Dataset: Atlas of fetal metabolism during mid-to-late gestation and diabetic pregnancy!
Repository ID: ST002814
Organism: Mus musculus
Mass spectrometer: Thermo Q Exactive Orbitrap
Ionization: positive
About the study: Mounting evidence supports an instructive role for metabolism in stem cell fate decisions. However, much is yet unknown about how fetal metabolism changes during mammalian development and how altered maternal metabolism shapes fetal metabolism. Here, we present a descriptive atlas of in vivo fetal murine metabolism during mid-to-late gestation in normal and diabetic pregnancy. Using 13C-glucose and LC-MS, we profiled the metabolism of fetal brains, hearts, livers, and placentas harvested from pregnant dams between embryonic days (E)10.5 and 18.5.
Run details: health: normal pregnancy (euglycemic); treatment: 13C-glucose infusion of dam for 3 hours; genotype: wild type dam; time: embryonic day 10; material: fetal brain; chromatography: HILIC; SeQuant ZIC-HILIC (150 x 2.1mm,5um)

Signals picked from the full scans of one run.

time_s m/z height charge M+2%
1601 408.3673 5.1e3 - -
1601 170.0810 4.1e3 - -
1601 313.9824 3.9e3 - -
1604 152.0703 4.1e3 - -
1608 366.2096 4.5e3 - -
1608 184.9657 4.5e3 - -
1608 195.1128 4.3e3 - -
1608 242.1745 4.1e3 - -
1608 309.1800 3.7e3 - -
1608 179.1063 3.6e3 - -
1611 191.1275 4.9e3 - -
1615 241.2158 4.0e3 - -
1618 140.0704 4.7e3 - -
1622 171.0539 1.1e4 - -
1622 239.0417 4.6e3 - -
1622 230.1172 4.3e3 - -
1622 198.1487 4.1e3 - -
1622 247.2261 3.6e3 - -
1625 212.1274 4.2e4 - -
1625 171.1062 4.9e3 - -
1629 205.1180 4.3e3 - -
1629 210.1853 3.8e3 - -
1632 212.1731 2.8e4 - -
1636 212.1029 2.5e4 - -
1636 219.1951 5.2e3 - -
1636 324.1432 4.7e3 - -
1643 212.0143 4.8e4 - -
1643 242.1746 4.4e3 - -
1643 166.0497 4.4e3 - -
1646 209.1939 3.8e3 - -
1650 238.1993 4.6e3 - -
1650 143.0701 4.5e3 - -
1656 212.0628 4.1e4 - -
1656 171.1062 5.7e3 - -
1667 212.1304 4.2e4 - -
1667 137.0248 3.3e3 - -
